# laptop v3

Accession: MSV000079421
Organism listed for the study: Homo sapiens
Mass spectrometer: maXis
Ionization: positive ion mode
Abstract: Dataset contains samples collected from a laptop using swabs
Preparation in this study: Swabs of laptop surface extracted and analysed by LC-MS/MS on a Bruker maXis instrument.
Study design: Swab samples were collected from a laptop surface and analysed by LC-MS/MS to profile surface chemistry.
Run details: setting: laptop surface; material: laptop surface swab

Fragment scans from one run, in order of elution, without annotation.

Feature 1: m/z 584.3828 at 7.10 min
421.2533 1
579.5575 1
581.3792 1
582.0062 1
582.3610 1
582.3998 1
584.3827 100

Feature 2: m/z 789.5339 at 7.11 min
173.0966 2
175.1186 2
184.0718 3
185.0788 2
225.1246 2
228.2020 2
317.1819 2
465.3065 3
466.3158 2
488.3969 2
507.2741 8
702.4803 3
755.5309 2
785.5533 3
787.3661 2
787.4738 3
787.5235 7
789.5333 100

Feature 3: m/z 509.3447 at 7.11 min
106.0726 19
107.0896 18
111.0844 14
133.0852 14
145.1537 21
155.1013 15
195.0667 21
197.0811 21
203.1828 16
215.1797 14
217.1238 14
242.9501 14
270.2633 17
312.2962 15
313.2750 22
467.3450 20
482.9587 14
509.3448 100

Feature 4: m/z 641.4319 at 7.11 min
139.1148 3
197.0780 5
231.0947 3
237.0848 3
317.1728 3
429.2674 3
436.3165 3
453.3505 4
455.3276 4
584.8784 4
606.3958 32
606.8968 32
607.3923 9
608.4035 3
622.3833 4
638.4417 3
639.4511 24
641.4339 100

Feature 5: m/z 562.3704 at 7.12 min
133.0853 1
519.6329 1
559.4147 2
560.2342 1
560.4156 1
562.3705 100

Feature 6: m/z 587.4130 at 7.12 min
91.0548 4
194.0038 3
196.1116 3
243.1195 3
315.1529 7
317.1644 3
331.1767 6
332.1784 3
431.3107 3
495.3479 3
583.8597 3
584.3832 78
584.8822 97
585.3870 57
585.4609 4
585.5482 3
585.8837 12
587.4128 100

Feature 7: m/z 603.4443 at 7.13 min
159.0825 2
186.0389 2
200.1429 2
219.1385 2
223.1392 2
228.1344 2
246.1465 3
247.1586 2
274.1510 2
275.1505 2
305.1917 2
318.1729 2
430.2097 2
535.3334 3
542.3503 2
562.8769 2
601.3781 3
603.4437 100

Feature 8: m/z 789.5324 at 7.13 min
100.0849 8
123.0790 8
135.1157 13
159.1176 10
184.0733 17
206.1214 8
209.1528 8
289.1819 9
431.2854 12
479.2940 9
507.2789 21
531.3380 9
571.3421 8
584.8884 11
585.3886 16
688.5112 8
787.5242 9
789.5276 100

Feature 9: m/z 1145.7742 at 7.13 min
167.1346 17
182.0949 11
291.8405 11
359.2101 14
411.1136 12
441.2225 29
505.3528 23
533.3403 11
549.3405 16
561.3690 14
603.3812 15
629.3857 11
651.4727 13
659.4091 12
728.3649 11
755.5588 12
1143.7473 14
1145.7729 100

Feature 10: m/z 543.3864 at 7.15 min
95.0850 4
105.9274 3
155.0723 3
157.1049 3
189.1272 3
219.1385 3
254.1915 3
328.7237 3
505.2563 3
508.1030 3
523.2742 4
523.3199 3
540.3582 60
540.8560 100
541.3588 47
541.4897 3
541.8585 16
543.3854 71

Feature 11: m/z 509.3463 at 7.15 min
117.0690 7
137.1345 7
145.0987 8
189.1354 7
197.1098 8
198.0853 8
208.1389 9
229.1945 7
253.1065 13
275.0374 7
311.1485 7
313.2735 16
319.2209 7
441.2300 10
495.3871 9
506.3510 9
507.3035 9
509.3432 100

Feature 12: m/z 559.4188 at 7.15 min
102.0687 1
112.0738 1
139.0904 1
159.1151 1
170.0754 1
185.0774 1
254.1757 1
261.1458 2
282.0160 1
289.1869 1
291.1480 1
291.1887 1
301.2129 5
322.2628 1
351.2281 1
409.8446 1
557.3713 2
559.4179 100

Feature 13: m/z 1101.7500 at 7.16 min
95.0888 4
157.0974 6
220.1330 4
324.9348 5
417.1996 4
441.1442 6
441.2299 10
443.3548 6
509.3531 4
516.3311 4
617.4133 7
621.4092 5
635.4514 5
639.4590 5
648.4059 5
1097.6733 5
1099.6532 5
1101.7482 100

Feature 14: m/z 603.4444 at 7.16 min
145.0677 13
146.0712 12
200.1440 13
201.1298 16
218.1528 12
219.1326 13
228.1399 26
246.1495 23
256.1353 18
274.1449 23
275.1425 14
292.1549 24
318.1734 12
359.2149 17
430.2245 24
542.3466 33
601.4102 17
603.4410 100

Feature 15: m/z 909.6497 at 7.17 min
345.2022 1
409.3417 1
441.2114 1
448.2878 1
487.2552 1
505.3488 1
509.3460 1
510.3582 1
531.3206 1
573.4895 1
635.4622 1
643.3724 1
905.5278 1
905.5977 1
906.5225 1
906.6035 1
907.5775 1
909.6475 100

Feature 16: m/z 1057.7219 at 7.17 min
359.2159 2
377.1913 2
411.3622 3
441.2318 5
489.3148 3
531.3159 3
561.3643 3
571.3080 2
576.4023 3
577.3794 2
579.3853 3
621.3885 2
678.4780 2
999.6303 2
1053.6536 2
1054.6566 3
1055.7136 5
1057.7208 100

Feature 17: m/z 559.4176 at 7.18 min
171.0829 6
191.1121 6
227.1381 6
233.1158 6
246.1374 6
246.2060 6
247.1679 6
259.1290 8
261.1453 12
286.0103 6
289.1022 6
301.2113 36
314.2919 6
320.6976 7
321.2435 7
347.2540 12
557.3809 18
559.4172 100

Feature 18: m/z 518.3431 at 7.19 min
144.0729 1
202.1201 1
204.9212 1
205.1546 1
209.0787 1
248.1328 1
311.8888 1
377.2810 1
386.2740 1
391.2742 1
409.2649 1
457.3077 1
488.7573 1
510.4539 1
515.3917 29
516.3328 3
516.3929 23
518.3427 100

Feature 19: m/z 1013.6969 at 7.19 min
307.2184 2
335.1820 2
349.1973 2
361.2347 2
432.2917 2
441.2678 2
493.3707 2
505.3552 3
509.4077 2
533.3820 2
563.4860 2
591.3857 2
731.4426 2
1010.7063 3
1011.5762 2
1011.6595 3
1011.9794 2
1013.6938 100

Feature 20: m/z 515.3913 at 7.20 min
95.0887 3
121.1067 3
151.1288 2
161.9419 2
175.1017 2
193.1172 2
202.1228 4
233.2884 2
288.1225 2
333.2073 3
344.1944 2
359.2014 2
397.2781 3
479.2525 2
484.9140 2
503.3895 3
513.3583 6
515.3911 100

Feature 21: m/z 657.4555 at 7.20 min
147.1176 7
171.0976 5
305.1514 5
315.1596 7
333.1663 5
349.2058 5
375.2111 5
387.2296 6
505.3320 5
518.3452 10
518.8442 11
541.4082 5
559.4058 6
591.4270 6
627.3859 5
638.4139 5
655.4551 12
657.4528 100

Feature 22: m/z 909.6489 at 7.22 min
137.0600 1
179.0727 1
182.0921 1
246.1966 1
316.1523 1
331.2106 1
381.2084 1
417.2563 1
509.3458 1
511.2710 1
522.3421 1
589.3441 1
794.8572 1
905.6349 1
906.7138 1
907.5997 2
907.6171 1
909.6489 100

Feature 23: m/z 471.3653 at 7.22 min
132.1624 2
147.1200 2
150.0601 2
159.1196 2
166.1283 2
194.1754 2
201.1473 2
214.1048 2
239.1806 2
298.2339 2
319.2357 2
405.3282 2
409.3051 2
431.7627 2
450.3361 2
451.0706 2
469.3883 2
471.3651 100

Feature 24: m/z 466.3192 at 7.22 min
99.0498 2
128.0707 2
131.0849 2
179.1100 2
205.1945 2
217.1091 2
241.1620 2
251.8950 2
265.1600 2
268.2762 2
287.6940 2
295.1173 2
309.2781 2
377.3032 2
407.3340 3
463.3390 3
464.3324 2
466.3192 100

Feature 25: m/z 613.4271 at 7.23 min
109.1024 7
137.1368 7
175.1089 7
189.1024 7
201.1896 7
209.1210 6
257.0526 6
317.1738 52
318.1856 16
319.1844 7
319.2263 10
453.3644 7
457.3193 7
474.8201 9
513.3467 7
611.3925 8
611.9017 8
613.4243 100

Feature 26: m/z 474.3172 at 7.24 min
102.0706 1
121.0979 2
165.0500 1
166.0975 1
192.2091 1
243.1732 1
251.0530 2
307.1143 1
349.2703 2
357.2343 1
361.9323 1
395.3502 1
400.7136 1
470.4124 1
471.3622 13
472.3674 10
472.4416 1
474.3171 100

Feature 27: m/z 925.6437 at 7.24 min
522.3395 1
523.3601 6
524.3640 5
525.3697 1
545.3364 1
565.9539 1
677.9758 2
789.9899 2
790.9824 1
922.0147 12
922.1112 2
922.1580 1
922.6405 2
923.0046 3
923.5384 1
923.5887 1
924.0214 2
925.6421 100

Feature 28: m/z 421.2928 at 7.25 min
125.0620 10
129.0763 11
131.0878 11
154.0689 8
161.1303 8
183.1023 9
194.1310 8
215.0863 11
221.0536 13
243.2104 8
265.0842 8
328.1252 9
334.0842 8
364.7561 10
382.1892 8
419.2466 11
419.2761 10
421.2951 100

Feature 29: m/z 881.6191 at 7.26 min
184.0702 1
223.0930 1
261.1623 1
383.3119 1
818.5088 1
877.5240 1
877.5630 1
878.5500 1
879.5929 1
881.6180 100

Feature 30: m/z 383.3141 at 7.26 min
93.0695 5
109.0630 5
110.9818 6
126.9795 6
128.9634 6
133.0050 6
145.0963 6
146.0031 7
147.0766 7
157.0201 6
169.0009 6
211.1532 6
239.1961 6
257.2312 6
269.1013 6
293.0953 8
299.1757 7
383.3120 100

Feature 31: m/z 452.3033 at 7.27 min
123.0511 5
131.0891 5
143.1127 5
157.1472 5
187.1497 14
188.1464 8
188.2422 5
202.1597 5
229.0951 5
231.1976 5
261.1879 10
333.2182 5
407.8463 5
440.2558 5
449.3217 38
449.3701 5
450.3314 18
452.3057 100

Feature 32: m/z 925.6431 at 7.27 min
109.1024 8
229.9242 7
321.9294 8
342.9248 8
523.3619 49
523.9488 9
524.3652 7
524.4360 8
563.9726 7
677.9891 11
789.9919 18
791.0035 7
791.0230 8
922.0076 92
923.0173 42
923.6071 12
924.0141 13
925.6445 100

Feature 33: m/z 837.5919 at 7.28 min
423.3007 1
521.3472 1
523.3622 1
545.3312 1
835.5682 1
837.5917 100

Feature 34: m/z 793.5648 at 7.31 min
791.5195 1
793.5647 100

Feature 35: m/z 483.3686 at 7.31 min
95.0868 47
96.0880 24
97.1052 55
105.0660 28
111.0823 27
125.0954 41
142.9370 67
153.0907 23
161.1279 25
171.0986 83
171.1453 25
201.1670 24
227.1189 27
230.1526 26
239.2348 25
481.2842 28
481.3574 66
483.3647 100

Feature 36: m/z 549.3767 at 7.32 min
133.0977 9
135.1214 9
149.0897 11
159.1150 9
187.1470 9
205.0920 9
211.0969 21
213.0441 9
225.1126 10
233.0819 11
277.1616 9
310.1375 9
323.1699 10
339.2967 20
487.2989 9
547.2216 9
547.3517 20
549.3715 100

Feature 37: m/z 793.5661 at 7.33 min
184.0724 1
191.1067 1
193.1201 1
196.1952 1
269.2805 1
309.1588 1
325.2073 1
365.1314 1
392.7652 1
433.3227 1
449.3217 1
478.3600 1
499.2626 1
517.9391 1
614.3391 1
789.5327 1
791.5492 3
793.5650 100

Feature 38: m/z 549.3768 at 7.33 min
89.0397 8
97.1063 7
160.0671 8
211.0986 12
235.1355 8
257.1324 8
267.1129 10
268.1317 8
275.1891 8
307.1768 8
339.2967 12
358.2538 8
361.2673 10
523.3336 12
527.6776 8
528.3447 8
547.3633 34
549.3772 100

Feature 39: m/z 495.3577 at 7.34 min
137.0577 5
153.0947 7
163.1180 6
179.1367 6
191.1782 6
211.0926 6
239.1220 8
271.1566 6
330.2468 6
373.2589 5
379.2564 13
381.2744 21
382.2785 6
481.3654 6
487.4002 6
492.1572 6
493.3137 6
495.3533 100

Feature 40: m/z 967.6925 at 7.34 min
121.1046 2
171.1142 2
449.3208 2
483.3071 2
485.2477 3
485.3717 2
492.3513 2
493.3518 2
495.3657 9
496.3681 6
499.3459 3
523.3613 2
525.8111 2
793.4289 2
963.6205 2
964.6243 2
965.6297 4
967.6900 100

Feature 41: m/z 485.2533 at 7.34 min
76.8755 12
95.0811 13
109.1024 12
142.0728 11
142.9364 30
159.1210 12
164.8316 12
171.1194 14
186.9268 13
191.1012 12
209.1413 17
217.1562 14
273.1577 13
362.3717 12
395.7381 11
422.3573 12
483.3566 18
485.2492 100

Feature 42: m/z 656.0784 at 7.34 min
154.0913 10
211.0934 21
212.0975 11
331.2014 15
359.1652 10
359.2314 14
398.6945 11
457.3342 10
465.3509 12
620.9015 13
631.6998 10
652.4236 14
653.4695 86
654.0383 11
654.3516 12
654.4491 48
654.5576 14
656.0785 100

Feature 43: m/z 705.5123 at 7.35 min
703.4669 1
705.5125 100

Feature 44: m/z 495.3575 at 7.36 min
105.0674 100
111.0781 59
135.0791 56
149.1358 64
166.0539 57
210.0219 59
240.1286 78
246.1465 58
251.2389 58
269.8061 57
303.1852 56
367.2363 61
381.2735 97
381.3189 64
396.2877 56
401.2351 85
490.5875 65
493.3431 91

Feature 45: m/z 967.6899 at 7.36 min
199.1387 1
315.2322 1
329.1885 1
449.3250 1
463.2850 1
495.3651 2
496.3753 1
505.3489 1
506.3571 1
589.4102 1
715.3556 1
749.4271 1
765.4832 1
929.5968 1
963.6732 1
964.5085 1
965.6334 3
967.6902 100

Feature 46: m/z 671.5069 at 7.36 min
211.1357 1
233.0808 1
243.1267 1
345.2068 1
346.2002 1
375.2703 1
401.2308 1
403.2377 1
407.1756 1
425.7102 1
490.8342 1
520.4167 1
576.2590 1
661.1353 1
668.4555 1
669.4505 2
669.9322 2
671.5065 100

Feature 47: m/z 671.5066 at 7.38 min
259.1639 1
285.1295 1
333.1834 1
345.1877 1
347.2217 1
401.2249 1
402.2273 1
408.3599 1
419.2383 1
432.3368 1
487.3424 1
607.4330 1
626.7098 1
627.3932 1
628.3797 1
669.4451 1
669.9385 1
671.5078 100

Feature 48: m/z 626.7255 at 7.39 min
241.1649 5
277.2408 5
317.1703 11
437.3406 10
439.3546 9
590.4114 10
590.9140 6
591.3975 5
600.7718 6
610.3847 5
612.0630 6
623.3309 6
623.4214 9
624.3926 9
624.4343 7
624.4929 6
624.6966 6
626.7238 100

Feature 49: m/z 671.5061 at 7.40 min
110.0661 3
134.1010 3
157.8633 3
165.0843 3
225.1067 3
253.1652 3
255.2354 3
305.1412 3
387.1381 3
395.0933 3
401.2269 7
402.2289 3
500.3736 3
598.7222 3
668.4435 3
668.7431 3
669.4362 5
671.5063 100

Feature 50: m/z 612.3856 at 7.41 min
133.0850 9
181.0070 6
193.2372 5
314.2565 6
315.1555 9
317.1675 12
428.3562 6
454.4722 5
571.3873 6
572.4106 8
587.6926 6
595.4652 10
607.4286 6
609.4126 12
609.4576 7
610.3934 9
610.4548 7
612.3900 100

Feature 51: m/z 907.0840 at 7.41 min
281.1749 5
395.3018 6
420.9564 5
439.2358 5
439.3262 7
451.8317 7
493.2779 6
564.4114 5
653.4429 6
861.5319 5
875.9963 5
903.5739 8
903.5964 6
904.0680 5
904.6028 16
905.5017 7
905.5595 8
907.0812 100

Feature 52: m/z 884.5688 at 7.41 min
147.1296 2
165.1302 2
226.9550 2
313.2879 2
315.2125 2
365.1342 3
504.5634 2
529.2772 2
629.4473 2
777.5235 3
880.5743 4
881.4720 3
881.5137 5
881.5348 4
881.5596 7
881.6097 3
882.5718 4
884.5687 100

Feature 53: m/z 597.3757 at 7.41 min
133.0928 3
141.0955 3
162.0985 3
177.1070 3
319.2338 3
369.1021 3
381.2685 3
515.3946 3
529.2770 7
530.2795 3
549.9927 3
563.4245 4
594.4246 3
594.6727 5
595.0339 4
595.3924 6
595.4016 4
597.3775 100

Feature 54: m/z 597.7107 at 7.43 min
107.0847 6
129.9884 6
177.1140 8
221.1239 7
275.1661 8
299.1608 8
515.4023 6
529.2803 19
530.2737 8
533.3794 6
533.8525 7
573.3752 7
594.3853 7
595.0256 9
595.3538 8
595.4207 14
595.4636 12
597.7068 100

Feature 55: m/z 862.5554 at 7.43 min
144.0777 3
177.1118 2
188.1085 2
393.2170 2
449.3263 2
451.3241 2
476.3527 2
477.3842 2
521.3320 2
522.3286 2
587.4734 2
859.5169 2
859.5646 6
860.0384 2
860.5443 3
860.5619 4
860.6030 2
862.5549 100

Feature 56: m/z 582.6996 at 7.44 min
137.0623 3
183.1240 3
239.2391 3
256.2148 3
265.2625 5
313.2678 3
331.2122 4
537.0089 3
553.3977 4
558.6913 4
561.3594 4
565.4940 3
576.6509 4
579.3883 5
580.0164 4
580.3381 4
580.4140 4
582.6982 100

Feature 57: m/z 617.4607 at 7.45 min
203.0188 1
223.1275 1
257.1294 1
317.1716 3
333.1722 1
335.1914 1
347.2412 1
396.3003 1
403.3017 1
427.3632 1
461.3191 1
585.0139 1
597.7117 1
601.3631 1
609.4946 1
614.0582 1
615.4219 3
617.4625 100

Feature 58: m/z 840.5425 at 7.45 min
161.0600 1
255.2135 1
315.2258 1
331.1836 2
367.2083 2
529.2803 2
533.3246 1
544.3377 1
836.5518 1
837.4570 2
837.5416 2
837.5985 2
837.9774 1
838.0515 1
838.5046 2
838.5469 2
838.5600 3
840.5438 100

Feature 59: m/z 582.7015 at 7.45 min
117.0968 4
161.1003 4
171.0961 4
287.1921 4
403.3416 5
514.3526 4
515.3705 5
519.3749 6
545.4842 5
557.0341 4
558.0013 8
558.6714 5
565.4095 5
573.6854 5
579.4276 7
580.3485 7
580.4133 6
582.7014 100

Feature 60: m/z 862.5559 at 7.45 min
144.0827 3
181.1068 2
321.3108 3
365.1348 3
505.3401 2
539.3574 3
605.4831 3
653.4846 3
795.5222 2
825.5618 3
826.5363 3
858.5762 3
859.0439 4
859.5717 7
859.5890 6
860.1156 2
860.5572 6
862.5594 100
